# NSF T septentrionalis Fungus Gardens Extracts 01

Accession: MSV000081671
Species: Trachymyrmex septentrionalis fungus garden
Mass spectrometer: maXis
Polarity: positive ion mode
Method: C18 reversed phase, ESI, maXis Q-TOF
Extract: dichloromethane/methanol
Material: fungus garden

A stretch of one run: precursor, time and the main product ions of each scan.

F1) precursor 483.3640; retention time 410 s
187.1482 8
197.1335 14
199.1446 6
203.0473 8
203.1629 6
229.1154 5
233.1325 6
239.1508 6
240.9977 8
245.0506 6
271.1976 7
281.2239 5
287.1496 6
308.2407 7
310.3103 37
312.2351 6
317.2270 12
331.2589 7
340.1934 6
340.2962 6
372.2211 7
393.3190 5
396.6895 7
411.1411 5
437.2926 6
438.6837 8
439.3206 7
442.2161 8
454.3541 6
465.3336 5
466.3278 7
473.3025 6
481.2809 15
481.3392 9
481.3747 9
483.3669 100

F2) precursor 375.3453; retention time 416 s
184.0682 30
185.0105 28
196.0651 22
198.1884 43
213.0524 34
215.0541 45
221.0661 29
233.0831 48
241.0439 23
249.1574 43
273.1324 16
276.9453 28
279.1429 23
291.2208 23
293.1069 19
310.9956 36
313.9257 39
319.1817 19
320.2042 47
331.1161 29
337.2079 100
338.2042 19
339.9879 43
340.2573 32
340.9987 33
342.9283 68
344.2585 45
355.2118 61
357.0020 29
358.9166 23
359.9329 76
361.9411 56
363.2527 16
365.1502 26
373.2475 30
373.3289 20

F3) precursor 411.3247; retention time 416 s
173.0761 13
177.1722 19
184.0660 14
187.1477 17
189.1614 27
194.0793 15
195.1142 12
199.0708 18
211.0986 11
216.1475 16
219.0599 12
221.1269 12
227.1784 13
228.9733 13
245.1856 12
251.1789 11
257.1598 16
265.1583 13
267.2013 11
269.2194 11
273.0123 11
277.1568 13
284.1352 14
285.1814 20
286.1933 11
287.2020 26
313.2143 12
316.1783 17
319.1910 28
325.2642 11
335.1491 16
337.2090 14
372.2175 11
386.0591 11
395.2913 13
409.2551 100

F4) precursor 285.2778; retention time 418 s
200.0781 15
201.0580 30
201.1234 25
215.0665 20
226.0876 16
228.0385 21
229.1231 24
243.0664 43
244.0751 36
244.9958 20
268.1483 17
271.0671 25
272.0681 100

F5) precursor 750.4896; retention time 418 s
184.0729 100
185.0749 12
186.0749 8
187.1661 8
203.0803 8
207.0309 7
227.1820 7
229.1985 8
283.1867 9
301.1888 7
321.2487 9
339.2136 7
351.2453 14
353.2528 9
371.3224 7
395.2732 8
406.6599 8
422.2398 8
450.2757 7
453.2177 13
477.3591 7
492.3764 7
496.3183 9
524.7591 8
530.3743 7
551.5047 7
558.3980 8
568.5098 7
575.3422 7
579.9592 7
586.4764 8
641.4478 7
660.4266 7
661.4552 8
700.4452 12
711.9473 20

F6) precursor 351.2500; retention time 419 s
173.1282 17
177.0137 10
185.1391 21
190.1181 15
199.1129 20
199.1553 11
229.0321 15
231.0121 13
235.0979 24
236.1870 6
238.9784 11
260.1942 11
263.1119 13
266.0864 10
267.2073 12
295.1984 14
302.1843 11
309.1713 10
313.1985 27
321.2026 15
327.2234 11
349.1751 26
349.2326 24
351.2481 100

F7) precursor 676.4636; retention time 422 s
179.1120 7
184.0720 49
195.1038 8
196.1292 10
214.1425 15
221.0797 8
228.2354 9
282.2768 27
300.2900 56
301.2875 12
313.0706 8
364.3262 13
378.3316 7
379.3458 9
380.2410 31
381.2381 11
392.3515 8
396.3502 11
420.3492 14
421.3465 10
428.3503 8
434.3656 14
446.3613 100
447.3625 18
460.3858 10
464.3772 13
466.3781 7
469.3230 9
478.3870 7
480.3991 7
481.3983 10
499.3321 8
505.3843 10
575.5096 8
673.4218 9
674.3835 9

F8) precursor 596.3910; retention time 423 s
197.1382 5
199.1362 8
200.1372 5
240.2333 5
253.0850 6
257.2200 6
267.1147 4
268.1751 5
295.1552 5
312.1508 5
313.2680 7
318.1788 6
339.7124 6
341.7011 5
357.6985 6
358.2055 8
358.7034 6
360.1985 5
365.1711 7
455.3732 100
456.3806 35
467.7141 5
486.1942 5
491.5721 6
516.0975 5
535.2880 11
540.3810 5
556.4225 5
557.2957 5
558.2661 5
559.3187 7
578.2000 6
579.3837 6
592.3814 5
593.3844 5
594.3919 7

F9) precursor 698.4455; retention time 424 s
184.0728 24
185.0788 5
186.1367 5
197.0861 5
215.1458 5
221.1181 6
221.1562 5
253.0257 4
289.0558 5
313.2801 4
319.2214 5
351.2097 5
365.1772 5
372.1998 4
379.2245 5
382.2219 4
385.3178 5
385.6900 5
442.7596 6
444.2103 4
453.3656 4
479.2784 6
514.2494 4
517.2271 4
524.2249 5
565.3430 4
579.2039 4
582.2938 4
619.2629 8
640.3571 4
664.3981 5
694.1573 6
695.4273 6
696.2484 4
696.4374 14
698.4406 100

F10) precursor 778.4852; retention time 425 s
184.0748 100
185.0703 8
187.1127 4
219.1270 4
272.0543 4
273.1461 4
327.2899 6
331.7262 4
367.1207 4
371.2038 4
412.3497 4
437.3582 4
453.2876 4
464.3429 4
465.3364 4
469.1334 4
492.2685 5
495.2442 4
497.3667 4
501.4183 4
503.3220 4
567.3896 4
598.1057 4
636.5193 4
665.3448 4
674.4357 23
675.4309 4
693.9881 5
725.3958 4
726.4699 4
759.4612 6
763.5179 6
774.4114 4
776.4593 4
776.4949 5
778.4803 9

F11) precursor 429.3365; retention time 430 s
173.1302 64
177.1245 80
184.0715 45
187.1492 42
189.1303 27
197.1290 54
199.1464 48
201.1637 63
203.1809 26
211.1425 29
215.1706 33
225.1588 33
227.1429 44
239.1790 69
247.2417 28
257.1930 30
258.1978 30
259.2415 26
260.1833 30
269.2236 41
295.2494 37
297.2545 31
301.2574 29
309.2172 26
311.2677 32
329.2479 38
351.3206 30
366.2982 27
367.3035 32
369.3125 77
370.3178 30
371.2922 100
395.3318 60
409.3445 29
412.3234 33
427.3593 30

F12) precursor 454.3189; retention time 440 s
171.1185 13
179.0678 14
182.1068 14
189.1569 13
189.2000 16
193.1985 18
200.0921 26
209.1882 19
215.1123 16
219.1682 19
223.1488 17
228.1035 19
232.1783 16
237.1567 17
243.2494 13
245.1701 14
261.2165 18
269.1843 14
275.2365 17
322.3088 14
327.2240 13
343.1895 14
352.2870 19
359.2757 17
365.1320 14
368.2794 30
394.2949 21
395.2970 29
400.3152 13
408.3018 17
422.2917 16
424.2776 13
426.3195 100
427.3242 68
437.3561 13
452.3058 43

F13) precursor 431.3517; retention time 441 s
184.0751 44
187.1487 52
189.1656 39
190.1638 34
197.1320 35
203.1406 38
204.1842 58
205.1964 38
209.1159 32
213.1619 32
233.2216 32
235.2112 36
239.1830 33
242.1907 38
252.1809 34
253.1941 41
257.2045 31
258.2512 36
259.2524 35
272.2044 36
273.2563 54
285.2193 66
295.2380 43
296.2392 32
299.2623 35
312.3074 47
369.3124 69
372.3264 35
378.3254 38
393.3541 32
395.2585 36
395.3380 75
400.3174 100
401.3189 34
411.3736 37
412.3558 34

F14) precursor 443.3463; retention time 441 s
163.1111 18
173.0987 19
175.1486 20
187.1498 28
189.0925 20
189.1251 20
189.1618 42
193.1559 17
201.1275 28
201.1622 43
205.1573 17
211.1505 20
216.1405 23
218.1095 20
220.1457 19
221.1523 21
227.1078 19
253.1934 26
255.1854 20
258.1631 20
270.2390 18
283.2613 66
294.2419 29
295.2504 22
300.2892 35
313.2096 21
314.2543 21
323.1850 17
337.2091 26
340.3212 100
341.3222 74
393.3079 17
412.3566 18
425.3133 18
426.3360 31
441.3301 18

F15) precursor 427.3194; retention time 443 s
171.0850 41
173.1010 41
173.1346 43
175.1165 64
176.1186 39
179.1772 52
184.0767 52
184.0947 42
185.1312 63
186.1330 39
187.1134 57
191.1090 39
195.1740 38
197.0983 62
197.1306 53
199.1491 60
205.1538 40
209.1313 43
215.1279 36
231.1773 37
239.1812 42
241.1620 65
262.2322 41
273.1414 47
273.1833 42
275.2751 38
283.2083 57
285.1827 100
285.2157 38
317.1753 41
357.2343 38
369.1344 54
409.3066 57
409.3476 61
411.3500 63
425.2674 40

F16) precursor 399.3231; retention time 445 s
173.1433 70
182.1132 78
184.0741 100
187.1461 50
189.1561 99
201.1621 43
203.1447 80
213.1644 56
217.0715 28
220.1340 54
230.1368 54
236.1499 77
240.0981 52
241.1884 59
252.2065 71
256.0900 45
256.2578 37
268.0415 54
269.1927 59
275.1986 51
281.2203 25
285.2619 46
292.3002 29
297.1519 29
303.2267 30
309.0121 27
309.2549 48
333.2611 54
346.1998 67
355.2965 54
357.1862 46
363.2606 58
376.2032 70
386.2206 62
397.3300 72

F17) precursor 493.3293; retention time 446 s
197.1320 6
199.1560 7
201.1698 7
204.1019 6
205.1202 5
224.1191 5
225.0405 7
229.1236 6
238.1672 5
241.1638 4
255.1287 5
270.1484 5
277.2163 6
279.1080 8
301.0938 6
311.2378 7
330.1516 5
354.2814 4
371.1714 8
373.2743 5
391.3338 8
395.3071 5
395.3395 4
396.3293 5
411.3109 6
432.3872 6
437.3018 5
443.2995 5
449.2500 5
474.1513 6
474.3779 5
480.2455 5
485.1393 6
491.3087 6
491.3914 6
493.3253 100

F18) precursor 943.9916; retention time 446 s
184.0717 17
210.0899 7
233.1798 8
237.0921 8
249.1891 7
292.1894 8
395.2407 6
408.2448 6
417.7607 9
433.0666 6
433.2035 7
450.2883 6
467.3776 10
473.3212 6
476.3287 8
477.2957 21
481.2925 100
482.2961 65
482.3401 9
483.2902 19
484.3201 6
489.3548 6
492.4039 6
493.3384 13
495.3095 7
500.2954 6
529.2875 7
559.3487 6
589.4785 6
595.4648 8
636.7846 6
683.4094 7
683.6377 7
753.7592 6
941.5593 7
944.0017 12

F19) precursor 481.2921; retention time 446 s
185.1359 4
186.1373 6
190.1630 5
201.0878 5
207.1079 5
212.0920 5
229.1528 6
236.1664 5
241.1189 6
243.8261 4
255.1338 4
257.1182 4
267.1785 5
269.1932 7
281.0923 4
287.1996 4
297.1896 4
300.1923 4
303.2836 6
321.2253 5
327.3158 5
361.0921 5
379.2597 4
433.3873 4
438.8227 6
444.3591 4
445.3279 6
460.1573 4
463.4090 5
465.3509 4
466.3275 5
479.2520 4
479.3009 5
479.3360 8
479.4055 6
481.2914 100

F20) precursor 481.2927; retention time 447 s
179.0874 9
210.0895 8
210.1336 9
231.1697 9
237.0960 13
238.1456 8
241.1520 9
247.1360 8
247.1638 9
254.1376 9
259.1919 8
262.0749 8
267.1460 9
277.2773 9
289.2680 9
301.2428 9
307.2142 9
309.2231 9
312.1605 11
319.1819 11
327.2322 8
341.3307 8
342.2013 8
346.3065 11
351.0069 8
358.3096 12
380.1963 9
381.1960 13
415.2147 8
425.3037 9
433.3238 9
433.3766 9
450.3784 8
455.2489 10
479.2778 14
481.2928 100

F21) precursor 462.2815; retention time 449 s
171.0806 14
177.1353 13
179.0777 18
181.1220 19
193.0790 12
195.1251 12
197.1291 12
204.0947 12
205.0878 13
209.1359 18
213.1120 13
219.1888 15
225.0501 13
227.1478 13
254.1954 12
259.1506 16
271.1745 13
274.9300 13
289.2195 23
291.1510 14
323.2357 20
335.2967 13
350.1582 61
352.1637 15
383.3001 22
395.2991 12
401.3061 28
402.2551 22
402.3196 12
410.4018 12
415.3230 18
426.3447 13
441.2996 14
449.1617 12
459.3285 17
462.2781 100

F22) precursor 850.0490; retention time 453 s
183.1171 3
184.0728 61
185.0760 3
225.2301 4
244.2092 3
258.0554 3
273.1252 3
335.2639 3
362.1948 3
379.2763 4
389.2574 4
393.2097 3
403.2424 3
425.3883 3
440.7439 4
495.3018 5
539.3425 4
547.7226 3
570.3187 3
603.4301 3
622.8102 3
666.9758 3
669.4050 3
669.4479 3
705.3740 3
727.4078 3
729.5120 3
793.4675 5
807.9959 100
809.0004 13
810.0051 5
814.5198 3
818.5150 3
846.5306 5
847.5239 3
848.4822 4

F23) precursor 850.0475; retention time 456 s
174.1067 6
184.0731 59
185.0813 3
187.1048 3
245.1424 3
259.2471 3
332.1015 3
363.2638 3
392.3132 4
395.2950 3
407.3045 4
453.1678 5
469.2906 3
509.3239 5
510.5591 3
514.2729 3
528.8489 3
619.3135 4
664.4893 3
665.3192 5
720.2962 3
779.5386 3
791.4491 3
793.5028 3
794.4378 3
794.4637 4
796.5369 3
807.8809 3
807.9999 100
808.9980 26
810.0028 4
815.5657 3
816.5263 3
828.5800 3
847.5233 5
848.5120 4

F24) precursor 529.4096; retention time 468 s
184.0684 13
191.1779 34
199.0898 17
202.1443 15
207.1161 17
209.1907 15
215.1400 16
233.1649 13
240.1373 17
249.0654 15
271.2347 20
279.2686 17
281.2802 16
335.3286 23
336.3331 17
345.3254 13
362.2514 17
362.2962 15
363.3312 13
394.0646 18
396.0918 16
399.3498 34
411.0801 31
436.3346 16
437.3574 34
439.0707 17
443.3230 15
450.1897 17
455.3771 27
472.2996 17
483.1049 100
484.1144 51
485.1110 25
510.3807 25
527.1457 16
527.3252 20

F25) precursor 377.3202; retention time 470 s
171.1187 5
181.0965 2
185.1340 5
195.1201 6
196.1154 5
197.1262 6
199.1490 11
204.9019 4
207.1142 7
208.1235 6
209.1341 13
210.1404 5
211.1459 11
213.1657 9
219.1125 3
223.1427 5
225.1628 7
237.1584 13
238.1650 9
243.0502 4
250.1761 7
251.1813 5
252.1869 6
253.1917 8
253.2244 6
284.1666 5
307.2376 3
311.2905 7
319.3149 4
340.0938 4
346.3095 3
375.0917 5
375.2826 5
377.3170 100

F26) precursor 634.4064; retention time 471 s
224.1628 100
225.1656 21
226.1434 8
242.1819 11
243.1579 24
243.2122 11
251.1778 11
262.1175 8
282.2812 21
285.1620 8
286.1192 9
294.2761 23
298.1990 12
313.2746 30
314.2700 13
318.1669 9
340.1518 13
378.1619 21
383.2272 11
396.1866 20
399.3153 8
405.2367 8
429.1615 8
477.3923 26
481.3831 91
482.3876 74
491.3895 9
493.3904 30
504.3865 7
536.4309 100
537.4360 24
603.3771 8
631.4421 15
632.4167 8
632.5193 9
634.4079 48

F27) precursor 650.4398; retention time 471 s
184.0781 24
203.1076 15
209.1198 18
239.1476 13
247.1057 15
313.2692 27
317.2093 19
318.1923 15
327.2913 25
328.3013 27
333.7152 16
351.2007 14
393.3127 14
399.2755 14
447.3387 15
456.3677 14
479.3961 14
491.4097 42
492.4182 47
506.3220 21
506.3811 17
509.4149 100
510.4220 41
511.4235 30
535.2324 14
579.2180 30
599.3630 14
608.3642 16
617.4400 17
618.3621 15
618.4406 14
621.2238 23
647.4020 24
648.4066 14
648.4667 23
650.4390 24

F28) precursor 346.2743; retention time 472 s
172.1084 5
176.1137 6
177.0826 5
185.0982 6
188.0990 8
190.1193 10
192.0939 6
202.1493 5
216.1374 4
222.1517 6
233.2234 8
245.1500 5
246.0540 8
314.2530 18
317.2668 8
329.2416 6
346.2714 100

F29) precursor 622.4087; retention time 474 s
180.1369 38
198.1470 19
201.1306 15
236.1658 12
263.1610 10
275.2735 12
278.1195 59
303.2305 16
307.2289 12
309.2282 11
311.2146 13
313.2788 33
314.2692 10
329.1769 11
329.2517 11
334.1455 25
341.1754 14
352.1552 100
353.1491 15
366.3240 12
396.3026 11
434.1881 10
443.3469 10
472.3688 12
481.3900 51
492.4062 21
493.4029 14
505.3719 11
541.2250 12
590.3893 30
591.3706 13
619.4049 21
619.4553 23
619.5125 11
620.3323 11
622.4141 12

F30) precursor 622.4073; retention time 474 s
180.1375 81
180.1743 11
184.0743 17
194.0902 14
198.1441 20
240.2335 10
248.0574 14
278.1158 59
307.2177 11
313.2696 39
325.2638 11
334.1390 49
335.1272 11
344.1175 14
352.1487 100
353.1554 33
354.1573 11
391.3303 11
402.2180 13
411.0968 10
428.2079 11
459.3330 14
482.3937 17
491.3703 11
492.4040 27
493.4100 27
501.3548 11
508.2448 13
563.2363 12
568.3578 10
588.3595 11
589.6554 14
590.3951 24
591.3978 18
614.4078 13
619.4330 24

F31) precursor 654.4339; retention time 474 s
180.1389 44
181.1452 5
198.1505 6
201.1241 3
203.1030 3
211.1406 3
215.1394 2
239.2315 2
278.1151 29
279.1162 5
284.1599 3
296.1250 20
297.1244 3
312.2845 5
313.2765 20
314.2734 6
321.2089 2
334.1430 21
335.1508 5
352.1514 100
353.1550 13
467.3670 2
471.3730 3
481.3873 24
482.3931 11
489.3463 3
491.1999 4
492.3999 16
552.3766 3
590.3805 70
591.3846 11
592.3961 6
635.2568 5
651.2817 5
651.4463 3
652.4099 3

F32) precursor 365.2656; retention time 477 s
174.1390 13
177.0910 11
189.1617 11
193.1143 8
217.1978 10
243.0472 7
255.2082 8
332.2615 6
337.0874 8
339.2069 9
363.1693 11
363.2995 8
363.3795 4
365.2673 100

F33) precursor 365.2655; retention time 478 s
184.0680 5
189.0415 5
201.1661 6
215.0951 5
233.9813 6
254.1030 7
254.2973 4
256.2965 9
259.2412 4
284.2928 7
285.3037 5
331.2114 4
333.2404 4
365.2641 100

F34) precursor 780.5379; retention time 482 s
184.0722 3
198.1488 3
229.1405 3
239.2363 5
277.2171 14
278.2210 4
313.2750 11
314.2766 3
318.1478 5
336.1552 3
351.2556 5
374.1714 2
392.1844 13
436.2774 3
467.3717 100
468.3770 26
469.3821 5
491.4069 2
507.4033 6
508.4126 2
521.4189 18
522.4266 6
571.4738 6
589.4827 58
590.3820 5
590.4848 20
591.4886 5
608.3955 2
621.5091 2
630.4141 37
631.4125 15
632.4086 3
693.9838 3
712.4888 7
713.5006 2
778.5035 3

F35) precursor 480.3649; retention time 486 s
177.0321 10
189.1332 8
191.1038 12
201.1203 10
202.0972 7
203.0734 8
204.1278 9
205.1195 26
205.1884 8
211.0479 10
217.1246 14
217.1560 12
219.1479 11
231.1396 10
235.1709 8
247.1675 9
250.1316 9
257.1508 12
261.1862 9
261.2632 7
276.1750 8
284.2122 11
287.2058 9
295.2444 9
303.2011 7
327.3099 11
358.3123 10
361.1413 8
399.3253 16
400.7901 9
434.9833 10
445.2768 7
447.2844 8
449.2961 8
477.3338 100
478.3321 30

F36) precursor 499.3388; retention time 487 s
192.0910 15
197.0938 17
216.0954 13
219.1329 26
223.0574 14
229.2008 18
233.1939 13
241.1627 13
247.1537 13
252.1515 16
256.2119 13
260.0876 17
262.2519 13
268.0589 13
269.1855 15
307.2012 14
310.0921 14
312.2498 17
313.2194 16
324.1868 22
367.1550 13
383.3468 13
385.3059 31
386.3178 18
403.0380 12
403.3968 12
405.3874 13
407.3072 16
413.3493 13
442.3368 12
455.3518 17
483.2694 14
483.3078 12
484.3200 22
497.3665 37
499.3364 100

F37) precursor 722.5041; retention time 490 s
168.1028 5
184.0736 12
186.0854 6
186.1104 20
187.1110 4
204.1181 7
215.0664 4
347.0929 4
356.3577 11
364.3589 4
375.1473 8
379.1595 4
467.3687 11
492.4067 8
494.4169 5
506.4119 7
510.4125 32
511.4194 10
512.4315 5
519.4036 10
524.4316 14
525.4348 8
528.4274 54
529.4221 16
530.4229 5
542.4400 100
543.4439 38
544.4435 4
589.4855 4
692.4740 5
719.4362 4
719.4992 6
720.4044 8
720.4678 6
720.5316 6
722.5010 6

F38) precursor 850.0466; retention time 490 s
184.0730 100
185.0747 10
235.0453 3
241.1449 2
293.1393 2
371.1795 3
391.2755 2
398.1897 3
467.3773 3
491.3667 2
494.3939 2
506.4276 2
520.3369 2
569.3314 4
584.0062 2
589.4672 5
675.4412 2
676.4525 3
677.4561 4
730.5028 6
731.5005 3
755.2806 2
787.5094 2
792.4781 3
798.5637 6
800.5638 3
807.9984 76
809.0063 14
818.3718 2
831.6121 2
846.4713 2
846.5714 5
847.5040 5
847.5508 9
847.6012 4
848.5145 6

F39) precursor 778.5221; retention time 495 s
184.0762 10
193.1238 12
226.1494 3
227.1308 5
249.1455 3
259.2066 4
267.1632 4
272.2577 3
277.2182 4
293.2094 19
313.2781 10
334.1548 3
349.2329 3
367.2449 5
467.3747 11
483.3604 3
505.3885 26
506.3968 13
507.3985 3
537.4133 100
538.4193 31
539.4247 7
543.3818 4
571.5662 3
582.4665 3
587.4724 4
589.4830 4
590.5108 3
605.4854 15
606.4800 6
619.5084 3
628.3827 3
637.5033 21
638.5089 11
651.4587 3
776.4857 3

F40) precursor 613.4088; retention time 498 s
187.1482 3
189.0146 3
203.0542 10
205.1174 3
209.0549 3
229.0797 3
248.1239 3
259.2040 4
275.1523 3
281.2378 4
288.2097 3
299.2670 3
303.0992 3
307.2088 4
325.2531 3
344.1868 3
407.3394 3
431.3147 4
444.1475 3
482.2925 4
491.2001 4
503.2455 6
505.2961 3
517.4191 4
539.2370 8
546.4326 3
564.1277 3
567.2990 13
568.2941 6
570.3062 4
593.2651 5
610.6297 5
611.3106 5
611.4190 4
611.4940 3
613.4069 100
